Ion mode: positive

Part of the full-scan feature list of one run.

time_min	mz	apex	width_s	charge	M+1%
15.12	111.525	1.6e2	46	-	-
15.13	111.020	8.2e2	59	-	-
15.15	507.239	2.3e2	36	1	26
15.15	143.963	1.3e2	26	-	-
15.18	186.980	7.3e1	27	-	-
15.20	243.882	8.0e1	4	-	-
15.20	112.521	9.8e1	43	-	-
15.21	112.019	4.4e2	52	-	-
15.26	100.513	2.3e2	47	-	-
15.26	541.169	7.1e1	7	-	-
15.27	471.303	6.7e1	10	-	-
15.31	593.235	2.6e2	4	1	42
15.32	140.997	8.5e1	10	-	-
15.35	141.986	1.2e2	40	-	-
15.38	564.512	6.6e1	6	-	-
15.42	606.552	7.1e1	7	-	-
15.43	507.236	1.4e2	6	-	-
15.50	536.487	6.7e1	29	-	-
15.51	538.499	7.4e1	14	-	-
15.54	507.242	8.8e1	6	-	-
15.57	566.527	7.1e1	14	-	-
15.58	590.524	7.4e1	14	-	-
15.59	617.378	7.0e1	4	-	-
15.60	552.513	7.7e1	7	-	-
15.62	524.479	7.1e1	10	1	49
15.62	554.522	6.7e1	5	-	-
15.64	536.486	7.2e1	9	1	46
15.64	618.553	7.0e1	23	-	-
15.65	141.983	6.9e1	7	-	-
15.65	140.996	6.6e1	17	-	-
15.66	594.557	7.3e1	19	-	-
15.67	606.552	8.0e1	3	-	-
15.68	576.515	7.3e1	3	-	-
15.69	552.517	8.9e1	5	-	-
15.70	578.530	8.4e1	26	-	-
15.70	564.516	7.6e1	8	-	-
15.73	550.497	7.6e1	29	-	-
15.75	634.580	7.4e1	13	-	-
15.75	143.963	6.8e1	29	-	-
15.76	538.495	8.0e1	17	-	-
15.79	395.199	1.0e2	5	-	-
15.80	592.539	9.1e1	29	-	-
15.80	590.518	7.1e1	4	-	-
15.80	564.520	8.3e1	4	-	-
15.81	550.494	7.9e1	8	-	-
15.83	564.509	8.7e1	18	-	-
15.84	552.512	9.0e1	18	-	-
15.86	580.548	8.2e1	5	-	-
15.86	648.599	7.8e1	16	-	-
15.87	566.526	9.8e1	16	-	-
15.87	650.607	6.6e1	4	-	-
15.89	622.586	7.4e1	25	1	48
15.89	562.495	7.2e1	53	-	-
15.92	580.541	9.7e1	52	1	47
15.92	636.596	6.6e1	11	-	-
15.93	622.573	6.9e1	7	-	-
15.94	620.566	8.3e1	39	-	-
15.95	813.456	8.8e1	7	-	-
15.95	441.295	7.0e1	6	1	36
15.96	552.512	9.7e1	21	-	-
15.96	590.528	6.8e1	10	-	-
15.97	578.526	9.2e1	10	-	-
15.97	568.539	7.9e1	15	-	-
15.97	638.607	7.3e1	4	-	-
15.98	599.375	8.0e1	4	-	-
16.01	566.531	1.0e2	9	-	-
16.01	608.564	8.4e1	6	1	62
16.01	618.547	7.4e1	17	-	-
16.01	596.567	6.6e1	37	-	-
16.02	367.270	1.3e2	4	-	-
16.02	310.295	6.3e2	4	-	-
16.02	311.303	1.9e2	5	-	-
16.02	606.554	9.5e1	20	-	-
16.03	554.527	8.0e1	45	-	-
16.03	590.522	7.8e1	7	-	-
16.03	550.493	7.7e1	27	-	-
16.03	624.587	7.1e1	17	-	-
16.04	576.505	7.7e1	30	-	-
16.05	608.558	7.9e1	6	-	-
16.10	568.544	8.3e1	14	-	-
16.12	634.581	8.1e1	9	-	-
16.12	638.598	7.0e1	3	-	-
16.13	578.530	9.2e1	8	-	-
16.13	650.607	7.4e1	18	-	-
16.13	662.608	7.0e1	20	-	-
16.13	592.540	9.5e1	45	-	-
16.13	604.537	8.2e1	40	-	-
16.14	632.567	7.1e1	44	-	-
16.16	564.506	7.9e1	13	-	-
16.16	538.494	6.8e1	10	-	-
16.17	618.553	8.3e1	14	1	59
16.17	576.511	7.8e1	29	-	-
16.18	336.311	2.2e2	3	-	-
16.18	578.522	8.8e1	3	-	-
16.19	620.563	9.2e1	5	-	-
16.21	622.580	8.4e1	44	-	-
16.22	606.550	9.2e1	21	-	-
16.23	636.587	7.8e1	22	-	-
16.24	594.554	9.3e1	40	-	-
16.25	596.565	7.5e1	9	-	-
16.27	648.595	7.8e1	12	-	-
16.30	144.985	7.1e1	61	-	-
16.31	552.505	7.8e1	2	-	-
16.31	538.499	7.3e1	5	-	-
16.31	582.546	6.9e1	10	-	-
16.32	578.525	8.8e1	17	-	-
16.32	610.568	6.6e1	5	-	-
16.33	632.561	7.1e1	6	-	-
16.35	144.983	6.6e1	16	-	-
16.39	660.590	7.0e1	8	-	-
16.40	566.519	7.9e1	4	-	-
16.40	564.514	7.6e1	15	-	-
16.41	610.146	1.1e2	8	-	-
16.42	594.549	9.1e1	5	-	-
16.42	582.556	6.9e1	11	-	-
16.43	620.565	8.6e1	7	-	-
16.43	566.527	8.6e1	14	-	-
16.43	636.602	6.6e1	4	-	-
16.44	634.574	7.5e1	6	-	-
16.46	632.573	6.8e1	8	-	-
16.48	813.456	1.5e2	6	1	52
16.49	636.583	7.3e1	6	-	-
16.49	646.575	6.8e1	33	-	-
16.50	101.076	1.6e2	70	-	-
16.50	604.530	7.3e1	10	-	-
16.51	578.518	7.6e1	12	-	-
16.52	552.509	7.1e1	20	-	-
16.55	606.556	8.2e1	7	-	-
16.56	144.987	7.4e1	13	-	-
16.56	596.559	7.0e1	18	-	-
16.57	618.549	7.7e1	10	-	-
16.57	594.556	8.0e1	11	-	-
16.62	578.527	7.8e1	6	-	-
16.62	650.600	6.7e1	14	-	-
16.64	606.548	8.6e1	4	-	-
16.65	803.479	2.4e2	3	-	-
16.65	564.507	6.6e1	7	-	-
16.66	413.239	1.2e3	4	1	31
16.66	391.262	5.1e2	4	1	27
16.66	149.024	1.5e2	4	-	-
16.66	279.150	6.9e1	3	-	-
16.68	393.277	3.1e2	3	1	27
16.73	636.590	6.8e1	10	-	-
16.76	606.543	8.6e1	5	-	-
16.79	624.574	7.2e1	4	-	-
16.80	536.131	1.0e2	5	1	52
16.80	580.534	7.8e1	3	-	-
16.84	622.573	9.5e1	4	-	-
16.85	606.552	9.8e1	12	-	-
16.85	592.530	8.4e1	7	-	-
16.85	648.586	7.8e1	20	-	-
16.85	578.528	6.7e1	7	-	-
16.85	646.577	6.8e1	13	-	-
16.87	580.542	7.8e1	7	1	58
16.90	538.495	7.4e1	11	-	-
16.90	590.519	6.8e1	7	-	-
16.90	632.555	6.7e1	5	-	-
16.90	634.577	9.2e1	23	-	-
16.90	650.604	8.9e1	18	-	-
16.90	578.517	8.4e1	9	1	59
16.91	226.948	7.1e1	23	-	-
16.91	582.551	6.8e1	12	-	-
16.92	564.504	7.9e1	11	-	-
16.93	413.248	1.1e2	9	-	-
16.94	636.584	8.3e1	5	-	-
16.94	622.568	7.6e1	7	-	-
16.95	650.608	7.3e1	4	-	-
16.95	610.576	6.7e1	6	-	-
16.96	957.475	4.0e2	4	1	55
16.96	952.505	8.2e1	4	-	-
17.00	338.296	2.6e3	2	-	-
17.00	339.315	2.0e3	2	-	-
17.00	675.624	6.3e2	3	1	55
17.00	340.345	4.8e2	2	-	-
17.00	338.859	4.5e2	2	-	-
17.00	321.301	3.1e2	4	1	29
17.00	250.170	2.9e2	4	-	-
17.00	340.014	1.4e2	3	-	-
17.00	338.764	1.4e2	3	-	-
17.00	406.302	1.4e2	4	-	-
17.00	228.190	1.2e2	5	-	-
17.00	266.165	1.1e2	4	-	-
17.00	339.638	9.5e1	3	-	-
17.00	360.310	8.7e1	4	-	-
17.00	1028.472	8.1e1	9	-	-
17.01	954.535	2.9e2	8	-	-
17.01	959.491	2.2e3	8	1	51
17.01	613.451	1.1e2	4	-	-
17.01	1066.481	6.8e1	9	1	64
17.02	955.524	2.0e2	7	-	-
17.03	1027.473	1.4e2	9	-	-
17.04	933.441	3.3e2	10	1	50
17.04	934.440	1.9e2	7	-	-
17.04	610.572	7.4e1	3	-	-
17.04	624.600	7.0e1	8	-	-
17.05	893.417	2.3e2	9	1	52
17.06	853.389	1.8e2	10	1	50
17.06	676.616	8.0e1	3	-	-
17.06	620.565	1.2e2	22	-	-
17.06	619.543	7.4e1	3	-	-
